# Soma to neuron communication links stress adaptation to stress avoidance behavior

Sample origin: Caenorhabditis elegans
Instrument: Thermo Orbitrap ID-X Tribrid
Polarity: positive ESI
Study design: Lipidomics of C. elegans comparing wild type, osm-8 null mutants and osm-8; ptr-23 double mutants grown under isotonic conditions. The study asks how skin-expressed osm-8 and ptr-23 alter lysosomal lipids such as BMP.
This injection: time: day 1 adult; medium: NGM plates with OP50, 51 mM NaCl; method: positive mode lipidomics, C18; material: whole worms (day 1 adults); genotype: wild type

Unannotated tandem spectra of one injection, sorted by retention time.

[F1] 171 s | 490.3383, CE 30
59.060 (791), 86.096 (999)
86.901 (501), 88.112 (761)
99.044 (582), 121.101 (550)
207.837 (473), 250.971 (472)

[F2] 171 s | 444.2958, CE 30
53.457 (526), 64.801 (454)
88.112 (999), 99.805 (558)
155.019 (471), 358.877 (495)

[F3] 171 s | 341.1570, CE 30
118.053 (689), 120.059 (672)
209.081 (698), 237.257 (603)
273.138 (699), 281.034 (647)
341.156 (999)

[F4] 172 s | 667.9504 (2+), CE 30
184.074 (71), 184.170 (182)
202.108 (72), 285.181 (66)
291.550 (39), 302.197 (68)
325.719 (41), 375.765 (63)
385.269 (119), 476.317 (125)
517.354 (227), 517.860 (116)
617.912 (54), 618.404 (53)
667.952 (999), 768.464 (47)
868.559 (102), 869.575 (64)
1151.736 (160), 1152.735 (95)

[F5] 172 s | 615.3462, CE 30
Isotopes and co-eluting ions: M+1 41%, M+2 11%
89.060 (659), 133.086 (999)
280.097 (386), 289.933 (368)

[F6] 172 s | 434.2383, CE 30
52.902 (405), 74.097 (550)
78.097 (389), 88.112 (999)
123.081 (421), 146.158 (464)
241.191 (365)

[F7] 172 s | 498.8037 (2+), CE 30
105.484 (78), 115.511 (76)
123.117 (238), 153.218 (85)
159.066 (100), 184.073 (138)
185.077 (84), 197.757 (80)
202.107 (197), 216.123 (999)
217.125 (116), 242.141 (92)
284.684 (232), 291.195 (135)
298.199 (81), 301.329 (87)
377.028 (84), 377.100 (78)
391.745 (334), 392.247 (296)
485.281 (106), 498.805 (401)
699.409 (322)

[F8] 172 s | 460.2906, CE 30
74.097 (413), 88.112 (590)
96.981 (302), 102.128 (311)
119.086 (999), 123.081 (409)
171.959 (290), 449.087 (290)

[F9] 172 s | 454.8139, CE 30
59.060 (490), 88.112 (524)
123.117 (541), 247.203 (959)
313.273 (467), 347.754 (999)
348.260 (502)

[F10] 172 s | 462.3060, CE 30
86.939 (423), 88.112 (999)
99.043 (437), 102.128 (674)

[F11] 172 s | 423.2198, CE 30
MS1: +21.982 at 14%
77.974 (834), 84.740 (775)
95.329 (728), 99.628 (973)
109.487 (895), 123.795 (954)
172.134 (938), 194.754 (839)
253.847 (999)

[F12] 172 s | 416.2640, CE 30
59.060 (656), 88.112 (999)
113.060 (355), 119.085 (739)
123.080 (441), 254.868 (311)

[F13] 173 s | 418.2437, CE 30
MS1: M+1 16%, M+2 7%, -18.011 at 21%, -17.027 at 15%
88.112 (999), 97.064 (682)
99.044 (835), 123.081 (535)
128.913 (642), 352.931 (467)

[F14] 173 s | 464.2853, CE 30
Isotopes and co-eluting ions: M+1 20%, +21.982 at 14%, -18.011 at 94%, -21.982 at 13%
69.908 (683), 81.899 (724)
88.112 (999), 352.431 (710)
367.773 (724), 406.097 (677)
421.813 (815)

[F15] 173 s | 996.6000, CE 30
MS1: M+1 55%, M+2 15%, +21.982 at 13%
123.117 (194), 159.066 (99)
166.159 (125), 216.123 (999)
285.182 (110), 298.201 (194)
367.260 (59), 425.419 (51)
499.299 (66), 581.381 (214)
658.146 (48), 782.484 (129)
996.597 (693)

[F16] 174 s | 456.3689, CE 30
85.028 (374), 88.112 (679)
97.871 (321), 115.033 (246)
134.843 (253), 456.371 (999)

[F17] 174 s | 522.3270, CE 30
70.953 (202), 88.112 (290)
184.074 (999), 412.418 (187)
425.361 (200), 488.563 (196)

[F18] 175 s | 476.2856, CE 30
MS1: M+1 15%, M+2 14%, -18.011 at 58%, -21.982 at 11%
59.060 (999), 79.958 (682)
88.112 (943), 97.065 (727)
116.889 (664), 167.894 (636)
421.482 (633)

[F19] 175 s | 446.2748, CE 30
88.112 (999), 135.131 (271)
202.107 (333), 334.730 (335)

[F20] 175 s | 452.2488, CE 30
65.987 (727), 133.086 (999)
219.195 (894), 270.120 (787)
306.902 (954)

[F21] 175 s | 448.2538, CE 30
81.013 (150), 88.112 (999)
102.127 (192), 276.802 (170)

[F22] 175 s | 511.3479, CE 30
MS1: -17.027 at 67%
85.100 (398), 88.112 (399)
89.060 (593), 102.055 (499)
103.968 (290), 127.852 (318)
133.086 (999)

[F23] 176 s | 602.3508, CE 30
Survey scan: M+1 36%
68.075 (58), 119.085 (999)
120.088 (294), 218.927 (58)
273.136 (86)

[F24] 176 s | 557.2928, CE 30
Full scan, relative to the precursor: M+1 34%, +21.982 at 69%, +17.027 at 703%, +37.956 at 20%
119.085 (999), 133.065 (55)

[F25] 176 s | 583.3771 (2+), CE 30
123.117 (157), 184.169 (228)
202.107 (150), 216.123 (675)
217.127 (57), 284.186 (84)
284.683 (81), 285.183 (78)
298.202 (73), 325.723 (102)
334.728 (114), 375.765 (175)
376.268 (58), 385.270 (52)
391.744 (50), 432.784 (242)
433.284 (134), 476.318 (173)
476.819 (101), 485.281 (93)
533.336 (116), 533.832 (73)
567.365 (57), 583.378 (999)
585.377 (66), 699.407 (58)
868.551 (240), 869.554 (89)

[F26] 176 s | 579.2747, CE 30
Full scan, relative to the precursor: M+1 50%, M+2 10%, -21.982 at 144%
64.364 (69), 76.224 (26)
83.597 (29), 85.097 (29)
95.225 (28), 114.759 (26)
116.803 (29), 127.249 (29)
561.261 (68), 579.273 (999)

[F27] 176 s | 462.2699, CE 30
59.060 (795), 88.112 (757)
99.044 (994), 102.128 (999)
423.976 (557)

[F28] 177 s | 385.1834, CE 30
88.112 (999), 97.065 (644)
109.065 (817)

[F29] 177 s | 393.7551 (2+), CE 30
85.786 (249), 88.111 (323)
99.043 (288), 102.092 (228)
109.064 (290), 109.101 (315)
113.687 (296), 120.057 (999)
123.080 (412), 123.117 (466)
145.821 (248), 190.066 (257)
393.753 (279), 451.465 (249)
585.375 (441), 616.091 (286)

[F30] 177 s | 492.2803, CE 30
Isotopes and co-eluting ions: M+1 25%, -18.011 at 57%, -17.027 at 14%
67.081 (258), 88.112 (502)
97.065 (340), 205.965 (277)
275.162 (281), 351.290 (999)
363.171 (842)

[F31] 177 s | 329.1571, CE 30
57.184 (886), 70.281 (754)
87.763 (749), 123.041 (887)
186.470 (675), 197.735 (798)
238.480 (747), 255.119 (999)

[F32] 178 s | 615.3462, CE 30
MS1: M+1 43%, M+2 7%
89.059 (559), 133.086 (999)
228.074 (295), 575.166 (247)

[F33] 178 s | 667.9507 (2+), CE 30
166.159 (58), 184.169 (319)
202.107 (98), 284.682 (29)
285.182 (61), 302.194 (45)
325.721 (52), 334.728 (33)
366.760 (34), 375.767 (70)
376.268 (36), 385.271 (80)
467.316 (35), 476.317 (159)
476.819 (71), 485.288 (29)
517.357 (249), 517.859 (149)
597.888 (42), 598.400 (28)
617.905 (153), 618.409 (142)
667.951 (999), 768.464 (29)
868.552 (115), 869.555 (43)
1151.732 (66), 1152.749 (46)

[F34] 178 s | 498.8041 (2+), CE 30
104.107 (63), 123.117 (318)
159.066 (93), 174.188 (57)
184.073 (76), 185.078 (67)
202.108 (206), 216.123 (999)
217.126 (67), 284.187 (66)
284.684 (185), 285.184 (106)
291.193 (68), 298.202 (88)
391.743 (517), 392.245 (294)
402.223 (58), 449.880 (62)
485.287 (78), 498.805 (322)
565.007 (67), 699.404 (276)
700.415 (111)

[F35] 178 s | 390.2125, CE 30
66.060 (344), 88.112 (999)
93.070 (338), 97.065 (368)
116.840 (342), 149.024 (383)

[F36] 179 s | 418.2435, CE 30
88.112 (999), 99.044 (536)
102.626 (304), 123.081 (406)
258.531 (340)

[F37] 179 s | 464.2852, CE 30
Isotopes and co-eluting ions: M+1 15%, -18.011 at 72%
55.212 (573), 59.074 (575)
72.448 (505), 88.112 (999)
99.044 (724), 122.352 (498)
417.579 (569)

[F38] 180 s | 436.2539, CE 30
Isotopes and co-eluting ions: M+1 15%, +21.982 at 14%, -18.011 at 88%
63.437 (897), 63.494 (804)
68.137 (869), 71.198 (912)
74.168 (773), 94.585 (967)
99.043 (902), 112.921 (872)
149.028 (933), 151.670 (821)
201.286 (999)

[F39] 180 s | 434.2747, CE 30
74.096 (661), 88.112 (999)
210.204 (479), 294.065 (367)
315.967 (421)

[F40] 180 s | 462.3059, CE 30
53.011 (455), 88.112 (917)
97.064 (506), 102.128 (999)
123.117 (519), 128.981 (343)
264.285 (387), 334.729 (590)
369.173 (449)

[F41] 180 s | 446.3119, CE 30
84.081 (400), 88.112 (999)
102.091 (381), 102.128 (600)
123.117 (365), 270.295 (309)
318.800 (374), 334.727 (639)

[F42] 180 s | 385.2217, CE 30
61.900 (534), 88.112 (883)
97.065 (999), 109.064 (967)
121.841 (564), 123.042 (658)
327.813 (545)

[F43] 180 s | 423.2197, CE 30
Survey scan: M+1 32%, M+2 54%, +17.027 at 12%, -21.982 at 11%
56.037 (816), 80.873 (895)
84.955 (821), 96.860 (764)
103.860 (864), 108.998 (907)
111.080 (862), 124.119 (822)
136.862 (812), 137.902 (766)
144.188 (759), 163.032 (760)
183.953 (835), 193.856 (768)
204.049 (841), 213.763 (814)
213.794 (781), 217.186 (789)
217.214 (776), 223.236 (775)
238.044 (902), 252.968 (999)
265.865 (871), 274.313 (770)
276.197 (948), 308.940 (851)
308.987 (761), 377.302 (839)

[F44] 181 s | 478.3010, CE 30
59.060 (999), 62.961 (498)
88.113 (728), 90.958 (536)
99.044 (893), 123.081 (592)
157.057 (510)

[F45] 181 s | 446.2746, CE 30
88.112 (999), 102.127 (311)
184.134 (298), 202.108 (369)

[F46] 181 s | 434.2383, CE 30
58.601 (342), 88.112 (999)
93.653 (339), 99.044 (719)
343.946 (373), 351.515 (417)

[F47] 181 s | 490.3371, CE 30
53.893 (296), 88.112 (999)
136.204 (309), 155.576 (365)

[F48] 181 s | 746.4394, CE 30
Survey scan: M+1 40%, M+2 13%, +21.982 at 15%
89.060 (47), 104.107 (24)
123.079 (21), 125.155 (22)
184.073 (999), 185.077 (24)

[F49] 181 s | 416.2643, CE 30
59.060 (560), 74.096 (380)
88.112 (999), 107.848 (453)
119.085 (567), 223.202 (486)
259.753 (427)

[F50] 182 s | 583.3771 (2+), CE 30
123.117 (259), 166.159 (58)
184.169 (195), 202.108 (174)
216.123 (629), 217.126 (57)
284.185 (72), 284.682 (149)
285.184 (109), 298.202 (113)
302.196 (55), 325.722 (94)
334.728 (153), 375.767 (228)
376.270 (106), 391.746 (123)
426.271 (89), 432.782 (228)
433.284 (79), 476.318 (344)
476.819 (201), 485.284 (93)
533.332 (168), 533.837 (56)
583.377 (999), 585.371 (98)
868.552 (217), 869.557 (68)

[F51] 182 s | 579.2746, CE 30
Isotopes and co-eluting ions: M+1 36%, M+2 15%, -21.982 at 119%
89.088 (23), 184.072 (21)
552.833 (24), 561.263 (65)
562.273 (24), 579.274 (999)
